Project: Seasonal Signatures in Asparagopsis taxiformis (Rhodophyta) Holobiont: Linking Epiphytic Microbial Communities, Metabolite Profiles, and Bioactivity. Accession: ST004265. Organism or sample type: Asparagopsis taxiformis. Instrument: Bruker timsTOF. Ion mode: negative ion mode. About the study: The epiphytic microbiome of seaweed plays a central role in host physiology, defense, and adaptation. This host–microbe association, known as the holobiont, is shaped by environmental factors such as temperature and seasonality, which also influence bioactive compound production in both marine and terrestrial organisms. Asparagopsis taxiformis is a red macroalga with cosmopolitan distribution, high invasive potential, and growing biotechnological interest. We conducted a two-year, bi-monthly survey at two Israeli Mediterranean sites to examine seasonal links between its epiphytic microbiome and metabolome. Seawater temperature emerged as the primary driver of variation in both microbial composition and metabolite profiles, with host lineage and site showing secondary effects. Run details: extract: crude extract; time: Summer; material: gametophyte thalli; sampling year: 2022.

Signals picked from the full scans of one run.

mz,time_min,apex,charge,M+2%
161.1004,13.85,1.8e3,-,-
237.0991,13.85,1.7e3,-,-
284.8679,13.90,3.4e3,-,-
277.1841,13.94,4.5e3,-,-
292.1929,13.94,3.3e3,-,-
352.8629,13.96,1.8e3,-,-
206.1554,13.98,2.9e3,-,-
291.2004,14.00,2.8e3,-,-
286.8909,14.00,1.9e3,-,-
180.9260,14.00,1.4e3,-,-
311.1694,14.01,1.8e3,-,-
305.2159,14.05,2.2e3,-,-
216.8541,14.08,2.7e3,-,-
325.1845,14.08,2.2e3,-,-
256.8467,14.14,2.0e3,-,-
196.8695,14.14,1.5e3,-,-
359.2623,14.14,1.3e3,-,-
339.2006,14.15,4.9e3,-,-
158.9392,14.15,1.2e3,-,-
274.1818,14.17,2.0e3,-,-
473.2827,14.22,3.3e3,-,-
429.2473,14.22,2.2e3,-,-
339.2364,14.24,1.3e3,-,-
367.1626,14.29,1.7e3,-,-
199.1707,14.31,3.9e3,-,-
421.1489,14.33,1.8e3,-,-
419.1514,14.35,4.8e3,-,-
383.1751,14.35,1.5e3,-,-
307.1958,14.36,2.6e3,-,-
383.3532,14.36,2.4e3,-,-
443.1414,14.36,2.0e3,-,-
130.9442,14.36,2.0e3,-,-
997.6098,14.36,1.4e3,-,-
343.2677,14.38,2.1e3,-,-
135.8949,14.38,2.0e3,-,-
116.9724,14.38,1.2e3,-,-
100.9337,14.40,4.7e3,-,-
676.2696,14.40,1.9e3,-,-
643.5750,14.40,1.4e3,-,-
718.3146,14.41,3.6e3,-,-
467.2319,14.41,2.5e3,-,-
617.4820,14.41,2.3e3,-,-
351.3273,14.41,1.8e3,-,-
702.5965,14.43,4.8e3,1,-
533.3516,14.43,2.7e3,-,-
225.1864,14.43,2.3e3,-,-
174.8873,14.43,2.0e3,-,-
240.0789,14.43,1.9e3,-,-
687.5784,14.45,5.0e3,1,-
534.4089,14.45,3.1e3,-,-
587.3396,14.45,1.8e3,-,-
691.2868,14.47,3.5e3,-,-
375.2937,14.48,3.4e3,-,-
409.2648,14.48,3.4e3,-,-
213.1862,14.48,2.5e3,-,-
453.2707,14.48,2.5e3,-,-
449.2944,14.48,2.2e3,-,-
475.3864,14.48,1.8e3,-,-
618.4843,14.48,1.4e3,-,-
678.5523,14.50,5.0e3,-,-
390.3123,14.50,5.0e3,-,-
679.5486,14.50,4.7e3,-,-
519.3908,14.52,4.7e3,1,-
446.2419,14.52,1.8e3,-,-
595.4734,14.52,1.7e3,-,-
823.5349,14.52,1.3e3,-,-
284.2598,14.53,4.2e3,-,-
312.2908,14.53,2.1e3,-,-
172.8432,14.53,1.7e3,-,-
465.2244,14.53,1.6e3,-,-
221.0671,14.53,1.5e3,-,-
331.2866,14.53,1.3e3,-,-
465.3138,14.55,4.0e3,1,-
700.3244,14.55,3.9e3,-,-
686.3085,14.55,2.7e3,-,-
680.5501,14.55,2.7e3,-,-
172.9580,14.57,2.2e3,-,-
198.8973,14.57,2.1e3,-,-
883.5568,14.59,3.4e3,1,-
299.0448,14.59,1.4e3,-,-
236.9161,14.60,2.4e3,-,-
239.2017,14.64,2.8e3,-,-
701.3277,14.64,1.9e3,-,-
136.8917,14.68,5.4e3,-,-
154.9475,14.69,2.8e3,-,-
276.8751,14.73,2.7e3,-,-
261.0598,14.73,1.3e3,-,-
